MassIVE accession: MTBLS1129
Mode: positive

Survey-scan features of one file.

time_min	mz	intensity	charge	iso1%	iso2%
2.87	433.942	1.3e4	2	47	-
2.87	434.191	1.2e4	-	-	-
2.87	578.251	1.1e4	3	88	-
2.87	847.897	7.3e3	2	80	-
2.87	594.613	5.8e3	3	85	-
2.87	538.533	5.4e3	2	38	-
2.87	538.275	4.9e3	2	96	-
2.87	147.035	3.9e3	-	-	-
2.87	434.691	2.7e3	-	-	-
2.87	572.925	2.5e3	-	-	-
2.87	590.301	2.4e3	-	-	-
2.87	443.426	2.3e3	-	-	-
2.87	730.407	2.3e3	-	-	-
2.87	717.696	2.1e3	-	-	-
2.87	501.602	3.3e3	3	83	-
2.87	416.226	2.7e3	-	-	-
2.88	516.310	6.9e3	1	27	-
2.89	577.551	6.6e3	-	-	-
2.89	502.265	2.7e3	2	74	-
2.90	577.299	4.6e3	2	78	-
2.90	588.958	3.7e3	3	116	-
2.90	502.510	2.6e3	-	-	-
2.90	475.323	3.0e3	-	-	-
2.91	581.062	2.9e3	-	-	-
2.91	581.556	2.2e3	-	-	-
2.91	525.287	1.2e4	1	20	-
2.91	168.565	2.2e3	-	-	-
2.92	126.994	3.6e3	-	-	-
2.92	256.954	2.9e3	-	-	-
2.92	394.861	5.2e3	3	44	-
2.92	282.907	2.6e3	-	-	-
2.93	572.812	8.7e3	2	65	-
2.93	591.788	4.3e3	2	55	-
2.93	583.800	2.9e3	2	67	-
2.93	304.210	5.7e3	1	17	-
2.93	483.764	4.0e3	2	55	-
2.93	115.963	2.2e3	-	-	-
2.94	185.115	4.0e3	-	-	-
2.94	506.756	2.6e3	-	-	-
2.94	506.506	2.6e3	2	64	-
2.94	301.076	2.4e3	-	-	-
2.95	553.814	6.0e3	2	92	-
2.95	503.010	2.3e3	2	94	-
2.95	606.319	2.2e3	-	-	-
2.95	485.256	2.1e3	-	-	-
2.95	554.063	7.8e3	-	-	-
2.95	443.454	4.3e3	-	-	-
2.95	443.255	3.1e3	-	-	-
2.95	738.083	3.0e3	3	113	-
2.95	422.731	2.7e3	2	61	-
2.95	554.565	2.5e3	-	-	-
2.95	443.659	2.5e3	-	-	-
2.96	298.037	3.4e3	-	-	-
2.96	236.070	2.8e3	-	-	-
2.97	564.357	1.2e4	1	23	-
2.97	569.310	7.7e3	-	-	-
2.97	746.043	2.6e3	-	-	-
2.98	276.126	4.7e3	-	-	-
2.99	612.328	4.8e3	1	28	-
2.99	374.227	3.8e3	-	-	-
2.99	271.168	2.5e3	-	-	-
2.99	561.950	2.2e3	-	-	-
2.99	469.530	2.1e3	-	-	-
3.00	666.143	1.5e4	1	30	-
3.00	555.623	1.4e4	-	-	-
3.00	555.456	1.3e4	3	71	-
3.00	666.952	1.1e4	-	-	-
3.00	832.678	7.0e3	2	62	-
3.00	832.926	6.9e3	-	-	-
3.00	832.426	3.9e3	1	57	-
3.00	684.814	3.1e3	2	85	-
3.00	673.942	2.9e3	-	-	-
3.00	674.136	2.8e3	-	-	-
3.00	666.746	1.5e4	-	-	-
3.00	555.291	6.6e3	-	-	-
3.00	555.962	4.6e3	-	-	-
3.01	239.966	6.7e3	-	-	-
3.01	702.699	4.3e3	3	109	-
3.01	616.662	3.7e3	3	108	-
3.01	342.242	3.1e3	-	-	-
3.01	183.185	2.4e3	-	-	-
3.01	783.358	6.9e3	-	-	-
3.01	535.225	3.5e3	-	-	-
3.01	691.326	2.2e3	-	-	-
3.02	198.941	1.6e4	-	-	-
3.02	318.878	1.1e4	-	-	-
3.02	194.153	9.9e3	-	-	-
3.02	259.992	6.8e3	-	-	-
3.02	280.097	6.4e3	-	-	-
3.02	275.984	2.4e3	-	-	-
3.02	249.918	2.3e3	-	-	-
3.02	179.063	2.3e3	-	-	-
3.02	502.270	3.0e3	-	-	-
3.02	260.185	2.3e3	-	-	-
3.02	482.298	2.1e3	-	-	-
3.03	501.597	6.4e3	-	-	-
3.03	635.314	2.6e3	2	74	-
3.03	563.535	2.1e3	-	-	-
3.03	496.284	2.1e3	-	-	-
3.03	608.385	8.2e3	1	26	-
3.03	535.554	7.9e3	3	78	-
3.03	652.026	7.2e3	3	108	-
3.03	613.339	4.2e3	-	-	-
3.03	522.907	2.1e3	3	112	-
3.04	635.309	2.8e3	2	69	-
3.04	282.907	2.5e3	-	-	-
3.04	557.271	2.3e3	3	84	-
3.04	604.294	2.3e3	-	-	-
3.04	257.975	4.4e3	1	20	-
3.05	444.217	3.1e3	-	-	-
3.05	255.010	2.3e3	-	-	-
3.05	646.842	8.3e3	2	65	-
3.05	478.292	3.8e3	2	60	-
3.06	520.268	6.3e3	3	98	-
3.06	360.212	2.1e3	-	-	-
3.07	236.073	2.7e3	-	-	-
3.08	502.771	4.6e3	2	63	-
3.08	278.027	2.8e3	-	-	-
3.08	484.241	2.3e3	-	-	-
3.08	115.961	2.3e3	-	-	-
3.08	491.729	1.1e4	2	48	-
3.08	340.805	2.8e3	3	54	-
3.09	569.639	7.0e3	3	89	-
3.09	427.730	6.8e3	-	-	-
3.09	834.977	6.6e3	2	86	-
3.09	302.926	2.3e3	-	-	-
3.09	720.898	2.1e3	2	78	-
3.09	427.481	8.4e3	2	42	-
3.09	652.410	4.3e3	1	32	-
3.09	657.368	2.8e3	-	-	-
3.10	239.969	6.4e3	-	-	-
3.10	326.067	2.9e3	-	-	-
3.10	282.907	2.6e3	-	-	-
3.10	167.549	4.8e3	-	-	-
3.10	185.115	3.8e3	-	-	-
3.11	539.298	7.8e3	3	88	-
3.11	808.435	2.4e3	2	79	-
3.11	243.206	1.3e4	1	14	-
3.11	639.815	3.9e3	2	64	-
3.11	484.563	3.2e3	3	88	-
3.11	737.323	2.4e3	1	57	-
3.12	497.210	1.3e4	3	82	-
3.12	552.307	5.5e3	2	64	-
3.12	509.859	3.4e3	3	75	-
3.12	745.315	3.4e3	2	82	-
3.12	491.885	2.8e3	-	-	-
3.12	373.162	2.7e3	-	-	-
3.12	451.217	9.6e3	1	23	-
3.12	326.824	3.0e3	-	-	-
3.12	614.359	2.3e3	-	-	-
3.13	513.810	7.1e3	2	50	-
3.13	585.841	6.2e3	2	65	-
3.13	422.552	5.7e3	3	70	-
3.13	633.326	3.6e3	-	-	-
3.13	403.546	2.2e3	3	69	-
3.13	435.197	2.1e3	3	64	-
3.13	633.317	3.2e3	-	-	-
3.14	282.903	2.5e3	-	-	-
3.14	273.166	1.2e4	1	14	-
3.14	692.868	5.7e3	2	73	-
3.14	701.408	2.9e3	-	-	-
3.14	696.434	2.7e3	-	-	-
3.14	526.311	2.3e3	-	-	-
3.14	377.248	2.2e3	-	-	-
3.15	724.344	7.0e3	2	77	-
3.15	241.979	2.3e3	-	-	-
3.15	173.078	3.6e3	-	-	-
3.15	496.215	2.7e3	3	49	-
3.15	562.304	2.7e3	-	-	-
3.15	291.111	2.6e3	-	-	-
3.15	502.318	2.5e3	-	-	-
3.16	229.139	1.4e4	1	12	-
3.16	255.945	1.2e4	-	-	-
3.16	239.966	6.9e3	-	-	-
3.16	277.069	3.2e3	-	-	-
3.16	256.954	3.0e3	-	-	-
3.16	562.505	2.2e3	-	-	-
3.16	217.107	6.3e3	-	-	-
3.16	716.423	5.8e3	1	48	-
3.16	572.829	4.4e3	2	75	-
3.16	665.976	2.6e3	3	80	-
3.17	377.685	6.4e3	2	38	-
3.18	464.282	7.1e3	2	49	-
3.18	327.717	2.5e3	-	-	-
3.18	420.768	2.3e3	2	49	-
3.19	777.428	2.2e3	-	-	-
3.19	495.684	4.3e3	2	43	-
3.19	476.709	3.6e3	2	46	-
3.19	330.791	3.4e3	-	-	-
3.19	952.404	2.6e3	-	-	-
3.20	274.965	2.3e3	-	-	-
3.21	286.227	1.1e4	-	-	-
3.21	188.069	3.7e3	-	-	-
3.21	799.185	2.1e3	-	-	-
3.22	430.242	1.2e4	1	20	-
3.22	271.114	4.6e3	-	-	-
3.23	376.219	2.5e3	-	-	-
3.23	231.907	4.8e3	-	-	-
3.23	560.969	4.2e3	3	103	-
3.23	604.807	2.3e3	-	-	-
